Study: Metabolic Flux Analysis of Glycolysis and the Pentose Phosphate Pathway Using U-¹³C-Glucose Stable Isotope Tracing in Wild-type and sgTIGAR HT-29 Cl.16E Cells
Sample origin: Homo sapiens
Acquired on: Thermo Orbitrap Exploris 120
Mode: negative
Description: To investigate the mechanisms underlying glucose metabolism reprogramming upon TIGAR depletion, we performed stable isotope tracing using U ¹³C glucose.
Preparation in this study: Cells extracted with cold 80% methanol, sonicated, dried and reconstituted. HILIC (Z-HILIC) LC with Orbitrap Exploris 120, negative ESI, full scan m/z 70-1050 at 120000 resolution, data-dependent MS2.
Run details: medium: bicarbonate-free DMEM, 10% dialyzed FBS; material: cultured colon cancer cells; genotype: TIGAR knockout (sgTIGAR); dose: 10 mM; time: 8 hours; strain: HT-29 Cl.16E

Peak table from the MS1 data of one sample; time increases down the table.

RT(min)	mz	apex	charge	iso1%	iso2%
4.65	345.0155	2.6e5	-	-	-
4.65	172.9579	4.0e5	-	-	-
4.65	194.9058	3.9e5	-	-	-
4.66	160.9355	3.2e5	-	-	-
4.66	112.0517	4.9e5	-	-	-
4.66	155.0655	3.9e5	-	-	-
4.67	239.0398	1.4e6	1	6	-
4.67	170.0572	1.4e6	-	-	-
4.67	128.0353	4.2e5	-	-	-
4.67	168.0431	2.3e5	-	-	-
4.67	645.0142	1.9e5	-	-	-
4.67	137.0357	4.0e5	-	-	-
4.67	563.0112	3.8e5	1	21	-
4.67	176.0441	2.8e5	-	-	-
4.67	322.1133	2.8e5	-	-	-
4.67	378.1518	2.2e5	-	-	-
4.67	77.0155	2.2e5	-	-	-
4.67	644.1291	2.0e5	-	-	-
4.67	135.0299	2.0e5	-	-	-
4.68	481.0080	4.9e5	1	14	-
4.68	399.0050	3.8e5	-	-	-
4.68	183.0606	2.9e5	-	-	-
4.68	136.0517	2.3e5	-	-	-
4.68	114.0197	1.5e6	1	8	19
4.68	299.0972	6.5e5	1	12	23
4.68	480.1228	5.7e5	1	19	-
4.68	234.9989	4.2e5	-	-	-
4.68	562.1258	4.1e5	1	24	-
4.68	200.0678	3.0e5	-	-	-
4.68	93.0458	3.0e5	-	-	-
4.68	819.2290	2.5e5	1	36	-
4.68	243.0770	2.1e5	-	-	-
4.68	402.1646	2.0e5	-	-	-
4.69	216.0238	1.7e6	1	7	17
4.69	170.0572	1.6e6	-	-	-
4.69	134.0563	1.2e6	-	-	-
4.69	308.0978	8.9e5	1	14	18
4.69	152.9958	8.4e5	-	-	-
4.69	655.2226	6.6e5	1	23	-
4.69	95.0251	6.2e5	-	-	-
4.69	319.0912	5.8e5	-	-	-
4.69	299.1017	3.4e5	-	-	-
4.69	153.0282	2.7e5	-	-	-
4.69	738.1112	1.8e5	-	-	-
4.69	595.2015	1.8e5	-	-	-
4.69	677.2042	1.7e5	-	-	-
4.69	285.0817	1.8e6	1	13	29
4.69	398.1197	1.6e6	1	15	-
4.69	165.0405	9.4e5	1	8	-
4.69	388.1490	8.4e5	1	17	16
4.69	171.0064	8.0e5	-	-	-
4.69	288.0917	7.4e5	-	-	-
4.69	319.1268	6.9e5	1	11	-
4.69	89.0244	6.3e5	-	-	-
4.69	116.0458	5.5e5	-	-	-
4.69	78.9590	5.5e5	-	-	-
4.69	737.2258	5.5e5	1	24	8
4.69	135.0597	5.1e5	-	-	-
4.69	139.0434	4.7e5	-	-	-
4.69	70.0298	2.9e5	-	-	-
4.69	289.0952	2.8e5	-	-	-
4.69	830.3223	2.5e5	1	23	-
4.69	219.0339	2.4e5	-	-	-
4.69	117.0298	2.4e5	-	-	-
4.69	197.0221	2.4e5	-	-	-
4.69	656.1080	2.3e5	-	-	-
4.69	75.0088	2.3e5	-	-	-
4.69	912.3253	2.2e5	1	35	-
4.69	324.0831	2.0e5	-	-	-
4.69	117.0491	1.9e5	-	-	-
4.70	573.2195	9.4e5	1	21	-
4.70	272.0864	6.9e5	1	24	18
4.70	203.0866	5.5e5	-	-	-
4.70	213.0493	5.0e5	-	-	-
4.70	228.0643	4.2e5	-	-	-
4.70	209.1547	3.7e5	1	19	-
4.70	257.0432	2.6e5	-	-	-
4.70	784.1500	2.5e5	1	37	-
4.70	274.9915	2.1e5	-	-	-
4.70	574.1047	1.7e5	-	-	-
4.70	91.0505	5.6e5	-	-	-
4.70	168.0431	4.3e5	-	-	-
4.70	184.0591	4.2e5	-	-	-
4.70	253.0094	3.2e5	-	-	-
4.70	253.1445	2.1e5	-	-	-
4.71	114.0197	1.4e6	-	-	-
4.71	259.0741	1.2e6	-	-	-
4.71	202.0788	9.9e5	1	13	-
4.71	245.0755	4.0e5	1	26	14
4.71	261.0807	1.7e6	-	-	-
4.71	260.0775	1.1e6	-	-	-
4.71	361.1380	1.1e6	1	40	21
4.71	262.0842	5.3e5	-	-	-
4.71	427.0874	4.9e5	-	-	-
4.71	168.9894	3.5e5	-	-	-
4.71	263.0876	2.8e5	-	-	-
4.71	84.0455	2.4e5	-	-	-
4.71	133.0143	2.4e5	-	-	-
4.71	264.0909	1.7e5	-	-	-
4.72	281.0867	1.3e6	1	31	11
4.72	424.5791	7.0e5	2	31	-
4.72	284.0968	3.7e5	-	-	-
4.72	192.0229	1.0e6	-	-	-
4.72	72.0091	8.8e5	-	-	-
4.72	364.1482	3.1e5	-	-	-
4.72	275.0965	1.8e5	-	-	-
4.72	237.0800	6.5e5	-	-	-
4.72	446.1515	3.5e5	1	35	21
4.73	458.1918	6.0e5	1	27	19
4.73	187.0417	3.4e5	-	-	-
4.73	427.5890	2.4e5	2	55	-
4.73	144.0278	2.2e5	-	-	-
4.73	192.0230	1.2e6	-	-	-
4.73	190.0163	1.0e6	-	-	-
4.73	191.0196	5.6e5	-	-	-
4.73	389.1259	1.8e5	-	-	-
4.73	353.1491	1.7e5	-	-	-
4.74	131.0463	1.5e6	-	-	-
4.74	432.0476	2.6e5	-	-	-
4.74	186.0384	1.0e6	-	-	-
4.74	350.0445	2.4e5	1	33	19
4.74	268.0415	1.9e5	-	-	-
4.74	161.9939	1.8e5	-	-	-
4.75	520.1884	3.6e5	1	48	30
4.75	514.0506	1.8e5	1	34	16
4.75	194.9059	2.6e5	-	-	-
4.75	90.0188	2.1e5	-	-	-
4.76	143.9914	2.7e5	-	-	-
4.76	475.1669	2.3e5	1	24	-
4.76	146.9660	1.8e6	-	-	-
4.76	415.1459	6.8e5	-	-	-
4.76	87.0087	2.9e5	-	-	-
4.77	161.0455	6.5e5	-	-	-
4.77	478.1414	9.2e5	1	15	4
4.77	451.1224	1.9e5	-	-	-
4.78	162.0488	3.9e5	-	-	-
4.78	203.0231	1.9e5	-	-	-
4.79	319.1357	1.6e6	-	-	-
4.79	107.0454	1.6e6	-	-	-
4.79	317.1289	5.2e5	-	-	-
4.79	416.1445	4.5e5	-	-	-
4.79	286.1240	3.8e5	-	-	-
4.79	404.1046	3.6e5	1	17	-
4.79	162.0683	3.2e5	-	-	-
4.79	284.0988	2.1e5	1	32	-
4.79	308.0988	1.1e6	1	14	-
4.79	90.0188	8.7e5	-	-	-
4.79	311.1088	8.3e5	1	11	-
4.79	118.0510	7.6e5	-	-	-
4.79	318.1323	2.1e5	-	-	-
4.80	117.0194	7.6e5	-	-	-
4.80	367.1053	5.9e5	1	12	-
4.80	177.0405	5.8e5	-	-	-
4.80	99.0088	4.3e5	-	-	-
4.80	101.0244	3.7e5	-	-	-
4.80	71.0138	2.5e5	-	-	-
4.80	97.0295	2.1e5	-	-	-
4.80	222.0619	2.0e5	-	-	-
4.80	359.1195	9.2e5	1	12	-
4.80	159.0299	5.9e5	1	9	-
4.80	551.0324	4.5e5	1	19	-
4.80	130.0874	3.4e5	-	-	-
4.80	185.0762	2.8e5	-	-	-
4.80	633.0354	2.7e5	-	-	-
4.81	203.0866	5.9e5	-	-	-
4.81	217.0030	5.8e5	-	-	-
4.81	410.9873	5.3e5	-	-	-
4.81	656.9967	5.2e5	-	-	-
4.81	125.0245	5.0e5	-	-	-
4.81	85.0295	4.2e5	-	-	-
4.81	509.0218	2.5e5	-	-	-
4.81	821.0027	1.8e5	1	27	-
4.81	263.0125	1.8e5	-	-	-
4.81	469.0292	4.8e5	1	17	-
4.81	574.9936	3.8e5	-	-	-
4.81	345.0155	3.4e5	-	-	-
4.81	738.9998	3.2e5	1	26	-
4.81	283.0286	2.0e5	-	-	-
4.81	387.0261	8.2e5	1	19	-
4.81	614.9861	1.8e5	-	-	-
4.82	116.9285	8.7e5	-	-	-
4.82	278.9814	4.4e5	-	-	-
4.82	492.9905	2.8e5	-	-	-
4.82	672.9707	2.0e5	-	-	-
4.83	116.9725	3.2e5	-	-	-
4.84	427.0186	2.1e5	-	-	-
4.86	92.0345	2.2e5	-	-	-
4.86	116.0717	3.2e5	1	6	-
4.87	130.0874	2.7e5	-	-	-
4.87	347.1030	2.4e5	1	14	-
4.90	130.0874	2.7e5	-	-	-
4.91	116.9725	3.7e5	-	-	-
4.93	590.9675	1.8e5	-	-	-
4.93	203.0231	1.9e5	-	-	-
4.94	143.9915	8.0e5	-	-	-
4.95	116.9725	3.9e5	-	-	-
4.95	328.9843	2.0e5	1	11	-
4.95	116.9286	8.8e5	-	-	-
4.98	201.0255	1.2e6	-	-	-
5.00	168.0246	9.2e5	-	-	-
